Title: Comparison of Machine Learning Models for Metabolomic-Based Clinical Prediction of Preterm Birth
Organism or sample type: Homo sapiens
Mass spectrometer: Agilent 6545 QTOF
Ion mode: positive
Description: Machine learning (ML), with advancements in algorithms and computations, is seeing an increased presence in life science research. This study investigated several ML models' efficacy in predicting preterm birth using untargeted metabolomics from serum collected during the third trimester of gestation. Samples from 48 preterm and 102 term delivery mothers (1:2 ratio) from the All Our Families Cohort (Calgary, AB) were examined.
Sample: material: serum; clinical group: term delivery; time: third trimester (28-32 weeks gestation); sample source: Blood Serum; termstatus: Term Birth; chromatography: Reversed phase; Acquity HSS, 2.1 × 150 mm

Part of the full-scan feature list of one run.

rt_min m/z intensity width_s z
2.89 89.507 4.4e3 70 -
2.89 289.125 7.6e2 4 -
2.89 200.072 7.0e2 5 -
2.90 212.128 6.3e2 12 -
2.90 145.035 6.0e2 54 -
2.91 342.155 6.2e2 5 -
2.91 244.154 1.4e3 4 -
2.91 123.092 1.1e3 24 -
2.92 302.147 1.7e3 6 1
2.92 126.091 6.8e2 5 -
2.93 172.133 5.7e2 5 -
2.94 102.092 2.2e3 5 -
2.94 164.069 1.5e3 6 -
2.94 209.079 1.4e3 5 -
2.94 155.069 6.8e2 11 -
2.95 279.075 2.4e3 5 -
2.95 233.078 6.4e2 4 -
2.95 219.054 2.4e3 4 -
2.95 87.028 6.4e2 4 -
2.96 116.070 3.3e3 6 -
2.96 125.107 2.7e3 4 -
2.96 117.039 2.2e3 4 -
2.97 181.047 2.2e3 7 -
2.97 212.150 9.0e2 5 -
2.97 107.542 6.7e2 3 -
2.97 138.053 3.7e3 6 1
2.97 188.032 7.7e2 6 -
2.98 108.081 6.9e2 5 -
2.98 158.003 1.0e3 103 -
2.99 125.986 3.8e3 168 -
2.99 273.094 1.4e3 5 -
2.99 242.100 1.1e3 5 -
2.99 395.177 1.1e3 4 -
2.99 220.117 7.1e2 5 -
3.00 206.139 7.6e2 4 -
3.00 176.069 7.3e2 3 -
3.01 231.084 3.2e3 5 -
3.01 437.311 1.5e3 4 1
3.01 121.521 6.3e2 5 -
3.02 245.099 3.4e3 5 1
3.02 305.120 1.5e3 5 -
3.02 180.064 1.1e3 15 -
3.02 249.064 6.0e2 5 -
3.02 84.959 1.7e3 167 -
3.02 289.126 7.0e2 6 -
3.03 226.105 2.2e3 5 -
3.03 207.024 8.3e2 5 -
3.03 147.031 1.3e3 36 -
3.03 111.044 6.6e2 5 -
3.04 167.068 1.9e3 5 -
3.04 173.078 1.9e3 5 -
3.04 572.340 6.2e2 4 -
3.04 231.120 1.0e3 4 -
3.05 238.107 1.7e3 4 -
3.05 192.064 9.3e2 6 -
3.05 254.099 6.4e2 6 -
3.06 257.149 1.3e3 4 -
3.07 183.074 2.2e3 4 -
3.07 287.109 6.1e2 8 -
3.07 229.068 4.1e3 4 1
3.07 257.099 2.4e3 8 -
3.07 233.070 5.7e2 3 -
3.07 95.086 5.7e2 4 -
3.08 182.079 1.4e3 10 -
3.08 279.131 1.3e3 10 -
3.08 239.089 1.9e3 3 -
3.08 432.222 1.7e3 4 1
3.08 293.146 8.9e2 5 -
3.08 190.048 8.8e2 4 -
3.08 195.063 6.6e2 5 -
3.08 465.246 6.1e2 6 -
3.09 215.089 1.1e3 5 -
3.09 201.074 2.6e3 6 -
3.10 144.102 1.2e3 4 -
3.10 110.060 7.1e2 11 -
3.11 169.097 6.8e2 5 -
3.12 263.080 1.0e3 4 -
3.12 109.041 5.6e2 3 -
3.13 231.170 1.6e3 3 -
3.13 170.997 6.2e2 4 -
3.14 155.066 5.9e2 3 -
3.14 107.542 1.3e3 4 -
3.14 87.028 1.3e3 5 -
3.14 133.052 9.9e2 4 -
3.14 124.076 7.8e2 4 -
3.15 144.081 6.7e2 7 -
3.15 183.064 3.7e3 6 1
3.15 224.128 5.7e2 7 -
3.16 205.046 6.2e2 5 -
3.16 263.136 5.8e2 3 -
3.16 224.090 1.3e3 10 -
3.16 471.230 7.0e2 3 -
3.17 319.162 4.4e3 16 -
3.17 242.100 9.4e2 5 -
3.17 225.123 6.9e2 4 -
3.17 332.206 6.4e2 4 -
3.18 122.964 7.8e2 233 -
3.18 178.123 7.4e2 7 -
3.18 149.058 6.3e2 4 -
3.19 100.112 8.8e2 5 -
3.19 320.165 6.8e2 16 -
3.19 155.070 6.7e2 4 -
3.19 193.084 1.6e3 4 -
3.19 152.107 6.3e2 4 -
3.20 258.206 3.3e3 4 1
3.20 146.118 1.3e3 3 -
3.20 126.091 8.5e2 4 -
3.21 380.254 9.0e2 4 -
3.21 168.101 7.3e2 11 -
3.21 142.086 6.8e2 7 -
3.21 239.031 6.3e2 3 -
3.24 208.095 3.2e3 10 1
3.24 229.104 3.1e3 34 1
3.24 259.115 7.1e2 19 -
3.24 334.173 5.6e2 5 -
3.24 143.071 2.5e3 3 -
3.24 214.144 1.1e3 4 -
3.24 165.053 9.6e2 4 -
3.24 266.100 5.8e2 6 -
3.25 257.099 2.7e3 6 1
3.25 237.084 1.5e3 3 -
3.25 175.034 9.8e2 4 -
3.25 164.069 8.4e2 7 -
3.25 249.064 6.1e2 4 -
3.26 276.143 1.8e3 5 -
3.26 153.052 6.5e2 4 -
3.26 221.091 6.2e2 6 -
3.26 140.143 4.0e3 4 1
3.26 140.107 3.1e3 3 -
3.26 165.112 2.4e3 3 -
3.26 222.147 7.6e2 4 -
3.26 381.199 5.8e2 2 -
3.27 944.356 3.4e3 3 1
3.27 283.165 2.4e3 10 1
3.27 220.146 1.3e3 4 -
3.27 182.139 7.1e2 3 -
3.27 231.054 5.9e2 4 -
3.28 966.338 4.4e3 3 1
3.28 472.682 2.5e3 3 2
3.28 189.076 1.4e3 5 -
3.28 335.157 1.4e3 5 -
3.28 499.641 9.0e2 4 2
3.29 185.115 1.4e3 5 -
3.29 309.180 9.2e2 7 -
3.30 258.170 4.3e3 3 1
3.30 250.105 1.8e3 4 -
3.30 243.120 9.9e2 6 -
3.30 222.112 8.4e2 8 -
3.31 209.079 3.0e3 4 -
3.31 194.079 1.2e3 4 -
3.31 184.133 5.8e2 6 -
3.31 191.093 1.5e3 3 -
3.31 111.081 1.1e3 13 -
3.31 152.107 8.7e2 3 -
3.32 269.120 5.9e2 11 -
3.32 195.074 1.4e3 4 -
3.33 243.084 4.2e3 5 1
3.33 582.298 3.4e3 3 1
3.33 225.073 2.5e3 8 1
3.33 287.109 1.6e3 4 -
3.33 351.152 1.3e3 6 -
3.33 265.116 7.4e2 4 -
3.34 199.058 2.7e3 4 -
3.34 180.102 7.5e2 4 -
3.34 273.130 6.9e2 4 -
3.34 192.099 5.7e2 4 -
3.34 268.117 4.2e3 11 -
3.34 182.079 2.2e3 4 -
3.34 337.172 1.1e3 10 -
3.34 324.141 6.0e2 3 -
3.35 542.293 4.1e3 3 1
3.35 57.069 1.0e3 4 -
3.35 61.008 9.0e2 57 -
3.35 349.139 6.0e2 5 -
3.35 378.199 5.9e2 3 -
3.35 145.086 2.4e3 4 1
3.35 363.132 2.3e3 2 1
3.35 167.997 1.7e3 4 -
3.35 109.064 1.5e3 4 -
3.35 167.068 1.4e3 4 -
3.35 173.065 1.3e3 3 -
3.35 293.090 1.1e3 4 -
3.35 228.124 1.1e3 5 -
3.35 196.095 9.2e2 12 -
3.35 242.070 8.9e2 4 -
3.35 124.042 8.6e2 4 -
3.35 391.131 8.1e2 2 -
3.35 124.007 8.1e2 5 -
3.35 357.089 6.4e2 2 -
3.35 164.062 5.8e2 2 -
3.35 269.030 5.6e2 4 -
3.36 432.209 3.5e3 5 1
3.36 367.149 3.2e3 6 1
3.36 277.116 1.6e3 8 -
3.36 98.976 7.7e2 4 -
3.36 289.125 7.6e2 6 -
3.36 129.039 6.7e2 5 -
3.36 418.195 5.7e2 4 -
3.36 260.149 2.8e3 5 -
3.36 105.015 7.3e2 4 -
